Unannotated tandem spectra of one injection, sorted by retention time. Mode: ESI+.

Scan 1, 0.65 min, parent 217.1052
top [50-100%]	217.107
high [15-50%]	133.931
mid [4-15%]	131.950, 138.952, 151.944, 171.949, 180.139, 192.966

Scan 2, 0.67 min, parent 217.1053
top [50-100%]	217.103
high [15-50%]	143.972, 164.113
mid [4-15%]	105.933, 136.902, 155.070, 190.950, 198.913, 210.965

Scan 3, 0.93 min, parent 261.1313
top [50-100%]	261.131
mid [4-15%]	121.081, 135.050, 144.049, 150.987, 199.023, 259.115
low [0-4%]	123.097

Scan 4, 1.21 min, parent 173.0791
top [50-100%]	173.080
high [15-50%]	149.941, 150.014
mid [4-15%]	84.959, 87.042, 88.015, 95.044, 117.947, 128.969, 128.989, 130.963, 131.929, 144.984, 145.989, 148.982
low [0-4%]	167.949

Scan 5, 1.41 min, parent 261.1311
top [50-100%]	261.133
high [15-50%]	259.111
mid [4-15%]	128.910, 193.983, 216.919, 219.053, 233.046, 236.944, 237.882, 237.988, 247.920
low [0-4%]	127.883

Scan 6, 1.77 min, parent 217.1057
top [50-100%]	217.104
mid [4-15%]	89.965, 139.001, 149.009, 163.984, 171.933, 185.909, 206.945

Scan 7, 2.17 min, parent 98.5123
top [50-100%]	87.006, 96.010
high [15-50%]	95.015

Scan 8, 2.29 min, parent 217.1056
top [50-100%]	217.103
mid [4-15%]	114.966, 119.973, 129.051, 133.932, 135.947, 140.988, 151.938, 157.123, 174.935, 177.001, 192.955, 193.982, 194.959
low [0-4%]	90.945

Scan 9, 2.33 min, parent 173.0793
top [50-100%]	173.081
high [15-50%]	102.972, 131.933, 149.942, 150.014
mid [4-15%]	84.957, 95.083, 100.951, 110.976, 118.911, 132.002, 145.988, 149.830, 151.941, 153.960, 167.950, 168.956

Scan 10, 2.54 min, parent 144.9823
top [50-100%]	121.966, 144.979
high [15-50%]	122.021, 124.024, 131.960, 134.041

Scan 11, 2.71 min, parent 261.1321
top [50-100%]	261.130
high [15-50%]	258.970
mid [4-15%]	90.949, 93.072, 120.082, 133.959, 236.962

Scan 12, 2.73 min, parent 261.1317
top [50-100%]	261.131
high [15-50%]	259.113
mid [4-15%]	85.102, 134.990, 172.981, 196.946, 214.929, 230.247, 254.956

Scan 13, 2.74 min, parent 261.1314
top [50-100%]	261.129
high [15-50%]	192.841
mid [4-15%]	205.994, 218.911, 233.068

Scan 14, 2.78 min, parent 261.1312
top [50-100%]	261.130
mid [4-15%]	132.999, 133.981, 143.086, 196.925, 236.991, 237.949, 251.058, 259.094

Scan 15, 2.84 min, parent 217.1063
top [50-100%]	217.105
mid [4-15%]	90.977, 103.985, 113.963, 121.100, 135.048, 151.940, 168.963, 176.213, 182.116, 190.070, 192.966, 195.047, 204.948
low [0-4%]	215.091

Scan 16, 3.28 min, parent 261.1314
top [50-100%]	261.133
mid [4-15%]	88.074, 120.976, 164.022, 209.232, 213.963, 234.956, 236.889, 258.222, 259.123, 259.180
low [0-4%]	259.272

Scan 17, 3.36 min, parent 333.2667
top [50-100%]	279.231
high [15-50%]	81.069, 95.088, 121.100, 131.084, 133.089, 147.122, 149.097, 153.128, 165.122, 167.108, 181.097, 261.224, 331.214
mid [4-15%]	77.037, 113.095, 135.118, 155.143, 181.123, 187.133, 243.207, 280.231

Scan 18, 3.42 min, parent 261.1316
top [50-100%]	261.130
mid [4-15%]	84.960, 137.131, 182.007, 186.934, 187.101, 187.909, 191.984, 195.032, 236.877, 244.896, 259.117
low [0-4%]	205.177

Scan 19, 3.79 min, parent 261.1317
top [50-100%]	261.132
high [15-50%]	259.114
mid [4-15%]	94.939, 129.049, 201.160, 221.893, 238.928, 241.280

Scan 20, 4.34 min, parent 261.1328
top [50-100%]	261.133
high [15-50%]	226.114
mid [4-15%]	136.932, 196.876, 204.071, 218.867, 234.912, 259.111

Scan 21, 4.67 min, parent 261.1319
top [50-100%]	261.129
high [15-50%]	233.908
mid [4-15%]	151.059, 259.117

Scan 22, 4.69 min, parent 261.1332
top [50-100%]	261.131
mid [4-15%]	95.083, 110.071, 195.876, 243.907, 254.911, 259.121, 259.248

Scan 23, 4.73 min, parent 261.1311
top [50-100%]	261.134
mid [4-15%]	146.061, 155.039, 158.897, 176.970, 216.088
low [0-4%]	146.137, 192.946

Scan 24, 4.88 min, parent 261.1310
top [50-100%]	261.132
mid [4-15%]	117.959, 228.891, 259.116, 259.250

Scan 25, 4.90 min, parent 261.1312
top [50-100%]	261.135
high [15-50%]	161.912, 256.894
mid [4-15%]	118.979, 218.221, 223.867, 228.894, 249.908, 259.107

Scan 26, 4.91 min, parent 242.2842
top [50-100%]	242.288
mid [4-15%]	81.069, 85.099, 115.965, 176.940

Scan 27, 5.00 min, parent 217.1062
top [50-100%]	217.105
mid [4-15%]	131.974, 169.947, 182.106, 192.917, 210.920

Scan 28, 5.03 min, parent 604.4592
top [50-100%]	165.092, 176.093
high [15-50%]	604.464
mid [4-15%]	112.040, 116.073, 122.059, 123.043, 140.073, 151.075, 158.083, 166.095, 172.119, 205.120, 428.363, 601.461

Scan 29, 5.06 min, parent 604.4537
top [50-100%]	165.092, 176.093
high [15-50%]	604.461
mid [4-15%]	98.060, 109.101, 117.094, 137.097, 140.070, 158.082, 166.099, 174.079, 177.098, 428.375

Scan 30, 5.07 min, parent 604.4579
top [50-100%]	165.091, 176.092
high [15-50%]	140.069, 604.451
mid [4-15%]	97.028, 137.089, 141.071, 158.083, 166.097, 175.080, 176.055, 177.089, 178.089, 186.126, 223.168, 245.155, 257.005, 283.264, 305.133, 428.361, 429.369, 478.430

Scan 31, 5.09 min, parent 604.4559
top [50-100%]	165.090, 176.092
mid [4-15%]	140.069, 158.080, 159.085, 166.099, 487.328, 604.454

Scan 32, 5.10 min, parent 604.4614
top [50-100%]	176.092
high [15-50%]	140.072, 165.093, 604.469
mid [4-15%]	116.072, 141.053, 158.080, 166.100, 175.075, 177.096, 385.351, 486.183, 586.445

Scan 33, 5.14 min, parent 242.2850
top [50-100%]	242.286
mid [4-15%]	85.103, 135.091, 203.912, 205.157

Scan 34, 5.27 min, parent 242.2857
top [50-100%]	242.285
mid [4-15%]	241.080, 241.145, 242.140, 242.250

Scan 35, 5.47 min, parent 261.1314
top [50-100%]	261.131
high [15-50%]	259.109
mid [4-15%]	147.078, 200.199, 228.863, 232.103, 253.999, 254.945

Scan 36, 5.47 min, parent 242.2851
top [50-100%]	242.287
mid [4-15%]	173.081, 221.889

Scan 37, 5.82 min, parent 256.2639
top [50-100%]	256.266
mid [4-15%]	171.158, 181.159, 206.034, 226.895, 231.937, 238.257
low [0-4%]	96.086, 163.149, 177.112

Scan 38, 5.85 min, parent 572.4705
top [50-100%]	144.103, 165.091
high [15-50%]	572.471
mid [4-15%]	83.051, 110.064, 122.071, 126.088, 145.105, 160.091, 161.064, 166.102, 177.092, 190.101, 203.101, 203.149, 204.118, 205.121, 429.373, 430.375, 509.360, 514.307, 570.454

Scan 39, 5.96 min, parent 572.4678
top [50-100%]	144.103, 165.092
mid [4-15%]	145.106, 572.474

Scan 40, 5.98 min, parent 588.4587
top [50-100%]	160.097, 165.090
high [15-50%]	588.456
mid [4-15%]	81.071, 111.114, 125.060, 137.091, 138.064, 142.082, 157.123, 159.151, 161.058, 161.105, 164.913, 166.096, 171.084, 171.129, 177.127, 178.122, 420.369, 428.388, 429.378

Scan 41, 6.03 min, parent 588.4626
top [50-100%]	160.097, 165.091
high [15-50%]	588.464
mid [4-15%]	142.088, 159.147, 161.101, 166.096, 429.309, 429.384, 570.455

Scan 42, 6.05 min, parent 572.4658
top [50-100%]	144.102
high [15-50%]	165.092, 572.468
mid [4-15%]	126.090, 141.068, 203.103, 428.361

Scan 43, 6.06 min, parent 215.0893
top [50-100%]	215.088
mid [4-15%]	83.085, 85.092

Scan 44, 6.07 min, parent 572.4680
top [50-100%]	144.102
high [15-50%]	165.092, 572.470
mid [4-15%]	126.094, 137.099, 145.107, 166.093, 205.123

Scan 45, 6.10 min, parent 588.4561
top [50-100%]	160.096, 165.091
mid [4-15%]	124.077, 125.058, 140.148, 142.087, 161.104, 166.093, 175.075, 348.276, 429.367, 430.375, 431.380, 565.396, 585.427

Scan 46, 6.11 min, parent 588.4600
top [50-100%]	160.097, 165.091
mid [4-15%]	97.025, 137.093, 137.158, 142.085, 144.100, 163.069, 166.098, 190.101, 203.108, 429.372

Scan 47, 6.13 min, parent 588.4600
top [50-100%]	160.098
high [15-50%]	165.092, 588.458
mid [4-15%]	137.092, 142.089, 161.100, 172.089, 177.092, 428.368, 429.381

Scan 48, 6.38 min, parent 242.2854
top [50-100%]	242.285
mid [4-15%]	85.101

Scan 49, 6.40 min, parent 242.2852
top [50-100%]	242.286
mid [4-15%]	86.104

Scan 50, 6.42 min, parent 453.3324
top [50-100%]	187.035, 453.329
high [15-50%]	205.051
mid [4-15%]	163.147, 167.179, 171.113, 173.124, 185.190, 187.227, 188.039, 309.745, 313.270, 392.840, 419.728, 427.147, 450.320, 451.289

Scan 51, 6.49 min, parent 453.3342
top [50-100%]	187.037, 453.340
mid [4-15%]	114.962, 120.089, 123.120, 156.075, 188.045, 203.130, 205.047, 265.088, 282.267, 384.363, 393.293, 447.076, 451.305

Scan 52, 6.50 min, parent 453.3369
top [50-100%]	187.039, 453.330
mid [4-15%]	87.040, 97.099, 98.057, 120.093, 128.060, 145.065, 187.004, 206.051, 274.152, 333.238, 392.275, 395.797, 451.447

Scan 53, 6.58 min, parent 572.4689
top [50-100%]	144.102
high [15-50%]	165.092, 572.465
mid [4-15%]	145.104

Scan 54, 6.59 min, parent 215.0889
top [50-100%]	215.088
mid [4-15%]	81.069, 179.072

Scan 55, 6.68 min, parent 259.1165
top [50-100%]	259.116
mid [4-15%]	105.089, 157.107, 175.150, 225.884, 240.287

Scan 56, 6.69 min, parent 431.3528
top [50-100%]	167.073, 431.358
high [15-50%]	87.042, 123.965, 137.063, 149.138, 165.091, 168.074, 175.084, 177.089, 179.105, 193.088, 207.105, 217.127, 413.337, 429.298, 429.327
mid [4-15%]	83.049, 97.102, 151.080, 281.851, 429.720

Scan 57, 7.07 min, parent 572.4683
top [50-100%]	144.103
high [15-50%]	165.093
mid [4-15%]	145.106, 572.466

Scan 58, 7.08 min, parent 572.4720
top [50-100%]	144.102
high [15-50%]	165.093
mid [4-15%]	145.103, 572.466

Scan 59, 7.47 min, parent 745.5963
top [50-100%]	745.593
low [0-4%]	151.073, 151.149, 158.103, 173.131, 184.067, 200.122, 212.920, 233.178, 291.131, 309.276, 310.281, 311.292, 313.214, 330.309, 387.259, 428.359, 611.424, 652.532, 730.837, 741.082, 742.520

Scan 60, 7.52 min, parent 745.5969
top [50-100%]	745.597
low [0-4%]	83.085, 98.985, 108.088, 109.099, 117.089, 119.083, 203.099, 251.087, 284.815, 306.232, 309.271, 339.288, 349.291, 418.834, 431.323, 499.200, 516.304, 603.545, 604.569, 707.559, 742.618

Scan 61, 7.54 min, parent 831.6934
top [50-100%]	283.264, 311.295
high [15-50%]	284.269, 312.298

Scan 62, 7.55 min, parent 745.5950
top [50-100%]	745.596
low [0-4%]	87.044, 109.097, 118.093, 151.046, 159.118, 163.150, 165.095, 178.138, 189.099, 234.157, 281.306, 291.180, 310.281, 314.146, 362.205, 518.352, 580.259, 581.079, 601.393, 650.230, 709.622

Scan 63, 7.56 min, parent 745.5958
top [50-100%]	745.600
low [0-4%]	83.084, 87.043, 99.082, 117.087, 135.119, 168.058, 175.134, 209.118, 255.140, 276.153, 296.104, 306.281, 311.280, 331.145, 335.223, 460.369, 537.488, 540.437, 562.261, 603.548, 684.443

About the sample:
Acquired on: maXis
Method: RP C18 LC-MS/MS positive, maXis qTOF
Run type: blank
Dataset: AMG 500 antibiotics 09222016
Repository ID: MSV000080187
